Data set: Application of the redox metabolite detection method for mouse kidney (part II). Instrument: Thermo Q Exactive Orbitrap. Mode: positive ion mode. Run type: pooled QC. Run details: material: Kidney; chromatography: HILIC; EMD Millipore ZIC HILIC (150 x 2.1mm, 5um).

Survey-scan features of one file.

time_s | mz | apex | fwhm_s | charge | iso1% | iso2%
123 | 552.403 | 8.3e5 | 16 | 1 | 26 | -
123 | 538.387 | 4.7e5 | 15 | 1 | 38 | -
123 | 438.298 | 3.7e5 | 21 | - | - | -
125 | 524.371 | 3.4e7 | 18 | 1 | 29 | 5
125 | 426.358 | 5.3e6 | 18 | 1 | 29 | -
125 | 424.342 | 3.6e6 | 13 | 1 | 27 | -
125 | 510.356 | 1.1e6 | 16 | - | - | -
125 | 452.373 | 8.3e5 | 15 | 1 | 31 | -
125 | 480.309 | 7.3e5 | 18 | - | - | -
125 | 331.205 | 5.3e5 | 9 | - | - | -
125 | 508.376 | 4.3e5 | 19 | - | - | -
125 | 480.345 | 3.7e5 | 19 | - | - | -
126 | 520.340 | 1.0e7 | 16 | 1 | 30 | -
126 | 522.356 | 8.2e6 | 18 | 1 | 26 | -
126 | 544.340 | 2.9e6 | 15 | 1 | 33 | -
126 | 482.324 | 1.6e6 | 19 | 1 | 23 | -
126 | 184.074 | 4.6e5 | 26 | - | - | -
126 | 456.405 | 3.9e5 | 23 | - | - | -
126 | 506.360 | 3.5e5 | 12 | - | - | -
128 | 400.342 | 1.1e7 | 16 | 1 | 26 | 4
128 | 454.293 | 1.2e6 | 18 | 1 | 29 | -
128 | 236.149 | 3.5e5 | 7 | - | - | -
129 | 496.340 | 6.6e7 | 16 | 1 | 26 | 4
129 | 398.326 | 2.0e6 | 16 | 1 | 22 | -
129 | 238.111 | 1.8e6 | 7 | - | - | -
129 | 494.324 | 7.2e5 | 16 | 1 | 36 | -
129 | 113.060 | 5.3e5 | 10 | - | - | -
129 | 115.054 | 4.6e5 | 6 | - | - | -
129 | 613.351 | 3.7e5 | 9 | - | - | -
130 | 482.361 | 3.0e6 | 18 | 1 | 30 | -
130 | 518.322 | 1.5e6 | 19 | 1 | 30 | -
130 | 396.311 | 4.5e5 | 15 | - | - | -
130 | 371.327 | 4.3e5 | 12 | - | - | -
130 | 373.314 | 4.0e5 | 15 | - | - | -
132 | 238.099 | 5.6e8 | 13 | 1 | 14 | 32
132 | 239.097 | 2.4e6 | 13 | - | - | -
132 | 220.088 | 1.6e6 | 12 | 1 | 14 | 28
132 | 115.054 | 5.0e5 | 9 | - | - | -
132 | 116.062 | 4.1e5 | 10 | - | - | -
132 | 163.031 | 3.6e5 | 15 | - | - | -
133 | 125.015 | 6.9e6 | 13 | 1 | 8 | 31
133 | 370.295 | 6.9e5 | 12 | - | - | -
133 | 239.090 | 6.1e5 | 13 | - | - | -
133 | 235.090 | 6.0e5 | 13 | - | - | -
135 | 372.311 | 1.8e6 | 16 | - | - | -
135 | 241.093 | 7.7e5 | 13 | - | - | -
136 | 207.057 | 9.2e6 | 15 | 1 | 10 | 30
136 | 179.062 | 2.6e6 | 16 | 1 | 16 | 37
136 | 368.280 | 3.8e5 | 12 | - | - | -
138 | 224.083 | 8.3e7 | 12 | 1 | 12 | 33
138 | 343.295 | 1.4e6 | 12 | 1 | 20 | -
138 | 400.115 | 7.4e5 | 9 | - | - | -
138 | 416.337 | 4.2e5 | 15 | - | - | -
138 | 725.558 | 3.9e5 | 47 | - | - | -
139 | 344.279 | 6.3e5 | 12 | - | - | -
139 | 300.289 | 4.8e5 | 21 | - | - | -
141 | 135.101 | 2.3e6 | 7 | 1 | 9 | -
142 | 254.094 | 9.1e6 | 19 | 1 | 14 | 34
142 | 253.100 | 1.4e6 | 10 | - | - | -
142 | 251.085 | 6.0e5 | 10 | - | - | -
142 | 304.248 | 4.4e5 | 12 | - | - | -
144 | 188.074 | 2.3e6 | 7 | 1 | 10 | -
144 | 316.248 | 6.6e5 | 9 | - | - | -
144 | 218.138 | 4.9e5 | 6 | - | - | -
144 | 218.066 | 4.3e5 | 10 | - | - | -
145 | 74.096 | 1.6e7 | 7 | - | - | -
145 | 230.139 | 7.0e5 | 7 | - | - | -
145 | 174.112 | 6.7e5 | 6 | - | - | -
145 | 315.264 | 3.8e5 | 7 | - | - | -
147 | 416.111 | 8.1e6 | 6 | 1 | 19 | 34
147 | 430.126 | 2.4e6 | 6 | 1 | 21 | 32
147 | 461.169 | 1.4e6 | 6 | 1 | 19 | -
147 | 619.164 | 1.0e6 | 13 | 1 | 40 | -
147 | 223.052 | 5.8e5 | 16 | - | - | -
147 | 206.081 | 5.5e5 | 4 | - | - | -
147 | 226.143 | 4.8e5 | 6 | - | - | -
147 | 131.049 | 4.7e5 | 4 | - | - | -
147 | 231.170 | 4.5e5 | 7 | - | - | -
147 | 400.152 | 4.3e5 | 9 | - | - | -
148 | 239.066 | 3.5e6 | 7 | 1 | 11 | -
148 | 124.087 | 1.7e6 | 6 | - | - | -
148 | 284.197 | 9.7e5 | 13 | 1 | 14 | -
148 | 192.159 | 7.7e5 | 6 | - | - | -
148 | 239.148 | 6.1e5 | 6 | - | - | -
148 | 216.123 | 5.7e5 | 6 | - | - | -
148 | 287.233 | 5.0e5 | 6 | - | - | -
148 | 172.097 | 4.8e5 | 7 | - | - | -
148 | 438.093 | 4.6e5 | 6 | - | - | -
148 | 256.175 | 4.0e5 | 6 | - | - | -
150 | 288.217 | 7.7e5 | 6 | - | - | -
150 | 285.063 | 3.7e5 | 7 | - | - | -
150 | 416.147 | 3.5e5 | 10 | - | - | -
153 | 240.078 | 1.4e7 | 16 | 1 | 13 | 33
153 | 226.099 | 4.0e5 | 15 | - | - | -
156 | 237.105 | 2.6e6 | 18 | - | - | -
156 | 195.123 | 2.3e6 | 13 | 1 | 11 | -
156 | 222.109 | 5.7e5 | 19 | - | - | -
157 | 74.096 | 1.4e7 | 7 | - | - | -
159 | 221.111 | 9.6e7 | 19 | 1 | 12 | 5
159 | 144.982 | 1.5e6 | 13 | - | - | -
160 | 167.082 | 6.1e5 | 12 | - | - | -
161 | 74.096 | 1.5e7 | 6 | - | - | -
163 | 194.081 | 4.5e5 | 21 | - | - | -
164 | 238.063 | 1.2e6 | 19 | - | - | -
166 | 240.060 | 4.3e5 | 19 | - | - | -
170 | 74.096 | 1.5e7 | 33 | - | - | -
172 | 170.045 | 2.0e6 | 16 | 1 | 7 | -
172 | 251.124 | 1.7e6 | 19 | 1 | 11 | -
172 | 168.123 | 1.0e6 | 13 | - | - | -
173 | 151.097 | 2.7e6 | 13 | 1 | 6 | -
173 | 188.055 | 1.5e6 | 19 | 1 | 7 | -
176 | 260.185 | 1.0e6 | 18 | 1 | 14 | -
179 | 430.127 | 9.5e5 | 31 | - | - | -
179 | 180.065 | 3.6e5 | 16 | - | - | -
181 | 316.212 | 8.0e5 | 22 | 1 | 17 | -
181 | 206.066 | 4.4e5 | 15 | - | - | -
182 | 144.982 | 2.3e6 | 59 | 1 | 5 | -
187 | 146.980 | 1.1e6 | 80 | - | - | -
190 | 123.050 | 4.7e5 | 12 | - | - | -
191 | 205.064 | 3.9e5 | 16 | - | - | -
194 | 123.055 | 8.0e7 | 15 | 1 | 6 | -
194 | 124.052 | 6.0e5 | 15 | - | - | -
196 | 148.043 | 3.2e6 | 15 | 1 | 6 | 5
197 | 153.066 | 1.7e6 | 18 | 1 | 10 | -
199 | 226.144 | 3.6e5 | 28 | - | - | -
202 | 74.096 | 1.0e7 | 28 | - | - | -
203 | 250.093 | 4.5e6 | 16 | 1 | 10 | -
203 | 246.170 | 1.4e6 | 19 | 1 | 12 | -
203 | 427.117 | 6.8e5 | 19 | 1 | 19 | -
205 | 447.973 | 8.7e5 | 21 | - | - | -
209 | 445.978 | 7.2e6 | 21 | 1 | 17 | -
209 | 440.944 | 4.0e5 | 16 | 1 | 21 | -
210 | 474.010 | 4.1e6 | 9 | 1 | 18 | 12
210 | 450.934 | 1.3e6 | 13 | 1 | 15 | 11
210 | 466.908 | 6.8e5 | 10 | 1 | 16 | 15
213 | 836.916 | 4.5e5 | 13 | 1 | 40 | 23
216 | 413.138 | 3.6e5 | 25 | - | - | -
219 | 185.092 | 3.2e6 | 16 | 1 | 9 | -
224 | 418.961 | 1.3e7 | 31 | 1 | 16 | 8
224 | 814.934 | 8.0e6 | 32 | 1 | 33 | 23
224 | 434.935 | 3.1e6 | 34 | 1 | 15 | 14
224 | 442.037 | 2.0e6 | 29 | 1 | 18 | -
224 | 809.979 | 1.5e6 | 20 | - | - | -
225 | 239.139 | 8.6e5 | 181 | - | - | -
227 | 113.071 | 4.0e5 | 16 | - | - | -
228 | 124.087 | 7.5e5 | 6 | - | - | -
231 | 414.006 | 6.9e7 | 22 | 1 | 16 | 8
231 | 257.077 | 1.9e6 | 22 | 1 | 11 | -
231 | 491.984 | 4.9e5 | 28 | - | - | -
232 | 232.154 | 6.9e6 | 22 | 1 | 11 | -
232 | 810.982 | 5.7e5 | 19 | 1 | 62 | 21
235 | 150.112 | 4.1e5 | 20 | - | - | -
237 | 74.097 | 5.6e6 | 6 | - | - | -
241 | 74.096 | 7.0e6 | 7 | - | - | -
244 | 191.048 | 4.6e6 | 19 | 1 | 7 | 5
244 | 172.097 | 7.4e5 | 22 | 1 | 10 | -
244 | 189.123 | 4.5e5 | 25 | - | - | -
246 | 190.107 | 7.4e5 | 59 | 1 | 10 | -
247 | 268.104 | 4.1e7 | 19 | 1 | 11 | 1
247 | 836.916 | 7.1e5 | 13 | 1 | 32 | 18
248 | 180.087 | 8.7e5 | 34 | - | - | -
248 | 269.101 | 5.3e5 | 21 | - | - | -
253 | 134.027 | 1.8e6 | 19 | 1 | 4 | -
253 | 275.015 | 7.2e5 | 24 | 1 | 11 | -
253 | 217.118 | 5.2e5 | 24 | 1 | 10 | -
254 | 74.096 | 8.0e6 | 19 | - | - | -
254 | 220.118 | 7.8e6 | 22 | 1 | 9 | -
254 | 440.944 | 5.3e5 | 53 | - | - | -
259 | 257.113 | 1.0e6 | 22 | 1 | 13 | -
268 | 74.096 | 6.7e6 | 15 | - | - | -
269 | 176.092 | 5.4e5 | 24 | - | - | -
269 | 139.050 | 5.1e5 | 19 | - | - | -
271 | 136.062 | 8.0e6 | 15 | 1 | 6 | -
271 | 334.113 | 5.1e5 | 21 | 1 | 16 | -
271 | 289.055 | 4.5e5 | 19 | 1 | 12 | -
277 | 74.096 | 6.3e6 | 15 | - | - | -
280 | 416.111 | 4.8e5 | 25 | 1 | 19 | 30
281 | 166.086 | 3.6e6 | 7 | - | - | -
286 | 114.066 | 4.8e6 | 19 | 1 | 4 | -
286 | 218.139 | 4.7e6 | 21 | 1 | 10 | -
286 | 158.118 | 2.0e6 | 6 | - | - | -
287 | 141.066 | 6.8e5 | 22 | - | - | -
287 | 339.264 | 3.5e5 | 103 | - | - | -
293 | 413.138 | 5.8e5 | 22 | 1 | 22 | -
294 | 166.086 | 9.8e6 | 19 | 1 | 10 | -
294 | 74.097 | 5.9e6 | 21 | - | - | -
294 | 158.118 | 4.3e6 | 9 | 1 | 9 | -
294 | 120.081 | 2.7e6 | 19 | 1 | 8 | -
294 | 176.114 | 1.3e6 | 19 | - | - | -
294 | 113.035 | 4.3e5 | 21 | - | - | -
305 | 137.046 | 7.0e7 | 7 | - | - | -
305 | 427.074 | 9.4e5 | 24 | 1 | 17 | 10
306 | 148.060 | 7.7e5 | 60 | 1 | 7 | -
308 | 182.104 | 8.0e6 | 24 | - | - | -
312 | 138.043 | 1.4e6 | 13 | 1 | 6 | -
314 | 137.046 | 9.9e7 | 12 | 1 | 6 | -
314 | 183.107 | 6.4e5 | 22 | - | - | -
314 | 273.084 | 5.1e5 | 16 | - | - | -
317 | 137.050 | 4.5e5 | 21 | - | - | -
320 | 159.028 | 8.7e6 | 27 | 1 | 6 | -
320 | 74.096 | 6.1e6 | 13 | - | - | -
320 | 295.066 | 4.6e6 | 18 | 1 | 10 | -
320 | 240.109 | 4.7e5 | 30 | 1 | 10 | -
321 | 175.002 | 1.7e6 | 25 | - | - | -
327 | 268.140 | 4.5e5 | 16 | 1 | 14 | -
330 | 74.096 | 5.4e6 | 19 | - | - | -
332 | 262.165 | 2.6e6 | 22 | 1 | 12 | -
332 | 121.072 | 1.3e6 | 18 | 1 | 3 | -
333 | 144.102 | 1.1e7 | 21 | 1 | 8 | -
333 | 271.140 | 4.9e5 | 25 | 1 | 12 | -
335 | 132.102 | 6.6e6 | 19 | 1 | 5 | -
335 | 86.096 | 9.2e5 | 21 | 1 | 6 | -
335 | 139.119 | 5.2e5 | 21 | - | - | -
336 | 217.068 | 1.3e6 | 16 | 1 | 7 | -
341 | 407.185 | 4.0e5 | 22 | 1 | 25 | -
341 | 162.068 | 3.5e5 | 19 | - | - | -
342 | 137.046 | 1.8e7 | 7 | - | - | -
342 | 184.058 | 1.2e6 | 19 | 1 | 9 | -
345 | 198.087 | 5.8e5 | 15 | - | - | -
347 | 162.076 | 7.7e7 | 19 | 1 | 7 | 1
347 | 145.050 | 2.2e6 | 18 | 1 | 7 | -
347 | 84.044 | 7.1e5 | 18 | - | - | -
348 | 130.050 | 6.5e6 | 19 | 1 | 5 | -
348 | 116.071 | 2.4e6 | 18 | 1 | 7 | -
348 | 144.982 | 1.3e6 | 27 | - | - | -
348 | 76.076 | 4.7e5 | 16 | - | - | -
350 | 206.040 | 6.2e5 | 18 | - | - | -
350 | 162.084 | 4.4e5 | 15 | - | - | -
350 | 452.139 | 4.0e5 | 10 | 1 | 15 | -
351 | 430.157 | 2.2e6 | 15 | 1 | 19 | 5
353 | 575.125 | 4.6e5 | 16 | 1 | 16 | -
353 | 186.113 | 3.5e5 | 15 | - | - | -
353 | 137.051 | 3.4e5 | 19 | - | - | -
354 | 204.123 | 7.7e7 | 19 | 1 | 10 | 1
354 | 118.081 | 8.8e5 | 6 | - | - | -
354 | 357.188 | 3.7e5 | 21 | - | - | -
356 | 137.046 | 4.9e7 | 21 | 1 | 5 | -
356 | 269.088 | 3.1e7 | 21 | 1 | 10 | 1
356 | 291.070 | 1.7e7 | 25 | 1 | 11 | 1
356 | 314.146 | 5.7e6 | 21 | 1 | 15 | -
356 | 307.044 | 5.5e6 | 27 | 1 | 10 | -
356 | 559.151 | 3.4e6 | 18 | 1 | 21 | 5
356 | 138.043 | 6.8e5 | 22 | - | - | -
356 | 130.086 | 4.1e5 | 24 | - | - | -
356 | 373.062 | 3.8e5 | 16 | - | - | -
357 | 537.169 | 5.4e5 | 18 | - | - | -
357 | 372.151 | 4.2e5 | 16 | - | - | -
359 | 74.097 | 4.2e6 | 6 | - | - | -
359 | 144.982 | 1.5e6 | 115 | - | - | -
360 | 118.090 | 1.8e6 | 22 | - | - | -
360 | 139.119 | 5.6e5 | 13 | - | - | -
360 | 309.042 | 4.3e5 | 22 | - | - | -
360 | 313.052 | 4.3e5 | 19 | - | - | -
361 | 74.096 | 5.5e6 | 24 | - | - | -
363 | 118.086 | 3.8e8 | 12 | 1 | 5 | -
363 | 132.102 | 3.5e6 | 15 | - | - | -
364 | 235.165 | 2.2e6 | 13 | 1 | 9 | 4
366 | 118.081 | 1.3e6 | 10 | - | - | -
367 | 118.091 | 2.6e6 | 10 | 1 | 8 | 68
367 | 118.051 | 9.1e5 | 15 | - | - | -
367 | 118.121 | 8.8e5 | 13 | - | - | -
367 | 119.092 | 5.3e5 | 18 | - | - | -
367 | 118.098 | 4.1e5 | 10 | - | - | -
367 | 118.075 | 3.6e5 | 12 | - | - | -
369 | 150.058 | 6.3e6 | 18 | 1 | 6 | 4
369 | 119.083 | 1.5e6 | 19 | - | - | -
369 | 118.092 | 7.5e5 | 13 | - | - | -
369 | 118.094 | 5.3e5 | 18 | - | - | -
370 | 156.072 | 7.9e5 | 18 | - | - | -
372 | 133.032 | 8.6e5 | 18 | - | - | -
373 | 205.097 | 2.4e6 | 21 | 1 | 14 | -
373 | 118.083 | 1.5e6 | 6 | - | - | -
373 | 189.087 | 1.3e6 | 18 | 1 | 8 | -
373 | 204.044 | 9.6e5 | 149 | - | - | -
373 | 192.050 | 3.7e5 | 37 | - | - | -
375 | 248.149 | 6.6e6 | 19 | 1 | 13 | -
375 | 188.071 | 1.3e6 | 18 | 1 | 13 | -
375 | 171.113 | 7.9e5 | 413 | - | - | -
375 | 481.059 | 3.6e5 | 16 | 1 | 15 | -
379 | 393.169 | 4.0e5 | 16 | 1 | 27 | -
381 | 139.050 | 4.1e5 | 21 | - | - | -
391 | 138.055 | 8.8e6 | 19 | 1 | 7 | -
391 | 187.037 | 1.2e6 | 18 | 1 | 5 | -
391 | 157.061 | 8.8e5 | 19 | 1 | 8 | -
391 | 113.000 | 5.0e5 | 18 | - | - | -
393 | 204.087 | 7.8e5 | 28 | - | - | -
393 | 244.079 | 6.6e5 | 25 | 1 | 8 | -
393 | 222.097 | 4.1e5 | 22 | - | - | -
405 | 261.144 | 4.3e5 | 25 | - | - | -
406 | 175.023 | 3.6e5 | 19 | - | - | -
415 | 104.071 | 1.3e6 | 54 | - | - | -
417 | 155.010 | 8.2e5 | 19 | - | - | -
420 | 74.097 | 3.6e6 | 6 | - | - | -
424 | 170.093 | 2.4e7 | 19 | 1 | 8 | 1
424 | 304.175 | 1.3e6 | 16 | 1 | 16 | 3
424 | 124.087 | 1.1e6 | 22 | 1 | 8 | -
424 | 130.086 | 8.7e5 | 19 | 1 | 7 | -
426 | 120.066 | 8.1e5 | 22 | 1 | 5 | -
426 | 72.081 | 5.2e5 | 18 | - | - | -
427 | 471.014 | 6.1e5 | 22 | 1 | 21 | 9
430 | 449.032 | 3.1e6 | 22 | 1 | 17 | 7
430 | 244.094 | 8.2e5 | 18 | 1 | 9 | -
435 | 284.099 | 1.2e6 | 19 | 1 | 11 | -
435 | 786.166 | 1.2e6 | 18 | 1 | 33 | 8
435 | 306.081 | 7.8e5 | 19 | 1 | 11 | -
435 | 152.057 | 4.4e5 | 46 | - | - | -
441 | 394.165 | 6.1e5 | 15 | 1 | 15 | -
445 | 133.061 | 5.5e5 | 16 | - | - | -
447 | 116.071 | 1.5e7 | 18 | 1 | 6 | 1
447 | 122.084 | 2.1e6 | 18 | - | - | -
447 | 556.083 | 7.3e5 | 13 | 1 | 21 | 7
447 | 128.954 | 4.7e5 | 105 | - | - | -
447 | 115.050 | 3.7e5 | 16 | - | - | -
450 | 182.081 | 3.8e6 | 19 | 1 | 11 | -
450 | 165.055 | 5.4e5 | 21 | 1 | 9 | -
450 | 192.108 | 4.9e5 | 19 | - | - | -
450 | 175.058 | 4.3e5 | 19 | - | - | -
450 | 136.076 | 3.5e5 | 21 | 1 | 10 | -
451 | 189.123 | 6.4e5 | 19 | 1 | 9 | -
451 | 160.097 | 5.8e5 | 19 | 1 | 8 | -
459 | 236.014 | 4.6e5 | 25 | - | - | -
463 | 162.112 | 2.4e7 | 4 | - | - | -
465 | 143.082 | 2.0e6 | 18 | 1 | 7 | -
465 | 146.081 | 7.3e5 | 18 | 1 | 7 | -
466 | 376.027 | 2.1e6 | 33 | 1 | 16 | 9
466 | 209.003 | 5.0e5 | 19 | - | - | -
468 | 118.086 | 2.8e6 | 6 | - | - | -
468 | 137.046 | 1.1e6 | 6 | - | - | -
468 | 161.092 | 9.1e5 | 16 | - | - | -
468 | 130.159 | 7.2e5 | 70 | - | - | -
469 | 162.104 | 1.1e6 | 16 | - | - | -
471 | 304.139 | 1.5e6 | 15 | 1 | 15 | -
471 | 398.009 | 6.4e5 | 33 | - | - | -
472 | 371.113 | 2.1e6 | 15 | 1 | 12 | -
472 | 290.160 | 1.8e6 | 15 | 1 | 14 | -
472 | 147.022 | 4.3e5 | 21 | 1 | 12 | -
472 | 162.169 | 3.6e5 | 19 | - | - | -
474 | 194.118 | 7.8e5 | 192 | - | - | -
475 | 74.097 | 4.5e6 | 79 | - | - | -
477 | 162.112 | 2.8e8 | 15 | 1 | 8 | 1
477 | 163.110 | 1.1e6 | 16 | - | - | -
479 | 162.118 | 1.0e6 | 22 | - | - | -
479 | 162.124 | 3.4e5 | 18 | - | - | -
481 | 160.133 | 3.1e7 | 16 | 1 | 8 | 1
481 | 362.969 | 1.1e6 | 22 | - | - | -
481 | 340.987 | 4.3e5 | 15 | 1 | 15 | -
481 | 181.008 | 4.1e5 | 24 | - | - | -
481 | 162.166 | 4.0e5 | 12 | - | - | -
482 | 319.005 | 1.5e7 | 18 | 1 | 10 | 9
482 | 146.118 | 5.7e6 | 16 | 1 | 7 | -
482 | 385.129 | 5.4e6 | 16 | 1 | 14 | 5
482 | 175.108 | 3.8e6 | 15 | 1 | 9 | -
482 | 129.066 | 7.2e5 | 16 | - | - | -
482 | 166.053 | 4.8e5 | 15 | - | - | -
482 | 197.090 | 3.7e5 | 19 | - | - | -
482 | 300.994 | 3.7e5 | 15 | - | - | -
484 | 247.129 | 3.7e5 | 13 | - | - | -
485 | 261.144 | 3.6e5 | 13 | - | - | -
488 | 118.086 | 6.9e6 | 6 | - | - | -
488 | 137.046 | 2.1e6 | 6 | - | - | -
488 | 204.123 | 9.5e5 | 6 | - | - | -
488 | 162.077 | 8.4e5 | 6 | - | - | -
488 | 247.058 | 7.0e5 | 16 | 1 | 8 | -
490 | 259.092 | 1.0e6 | 16 | 1 | 12 | -
490 | 314.182 | 5.7e5 | 15 | 1 | 15 | -
490 | 365.174 | 4.7e5 | 15 | 1 | 19 | -
494 | 574.095 | 1.1e6 | 15 | 1 | 17 | 4
494 | 192.050 | 8.0e5 | 45 | 1 | 8 | -
496 | 276.144 | 2.3e6 | 13 | 1 | 13 | -
502 | 262.128 | 6.6e5 | 15 | 1 | 10 | -
503 | 205.068 | 1.3e7 | 18 | 1 | 7 | 1
508 | 128.954 | 5.7e5 | 30 | - | - | -
509 | 241.129 | 2.0e6 | 15 | 1 | 12 | -
509 | 248.113 | 6.3e5 | 13 | 1 | 12 | -
509 | 200.103 | 4.4e5 | 16 | 1 | 8 | -
515 | 205.118 | 4.0e5 | 16 | 1 | 10 | -
518 | 191.103 | 8.4e5 | 15 | 1 | 8 | -
518 | 214.032 | 7.1e5 | 24 | 1 | 7 | -
518 | 286.140 | 6.5e5 | 21 | 1 | 13 | -
518 | 263.074 | 3.4e5 | 22 | - | - | -
520 | 441.163 | 9.8e6 | 15 | 1 | 19 | 3
520 | 120.066 | 2.5e6 | 9 | - | - | -
520 | 351.158 | 6.6e5 | 16 | 1 | 17 | -
521 | 203.053 | 5.9e6 | 16 | 1 | 6 | -
521 | 383.116 | 1.4e6 | 15 | 1 | 14 | -
521 | 219.026 | 4.3e5 | 18 | - | - | -
524 | 132.066 | 1.3e6 | 6 | - | - | -
524 | 178.059 | 1.3e6 | 10 | - | - | -
524 | 234.077 | 1.0e6 | 22 | 1 | 10 | -
524 | 232.043 | 7.1e5 | 25 | - | - | -
524 | 217.068 | 6.2e5 | 15 | 1 | 8 | -
526 | 355.068 | 1.6e6 | 18 | 1 | 10 | 4
526 | 307.026 | 6.4e5 | 16 | - | - | -
526 | 213.098 | 3.8e5 | 127 | - | - | -
527 | 156.077 | 2.2e7 | 13 | 1 | 6 | -
527 | 165.088 | 1.7e6 | 15 | - | - | -
527 | 666.132 | 9.9e5 | 13 | 1 | 27 | -
527 | 118.086 | 8.1e5 | 6 | - | - | -
529 | 252.078 | 5.9e5 | 12 | - | - | -
529 | 110.071 | 5.5e5 | 13 | - | - | -
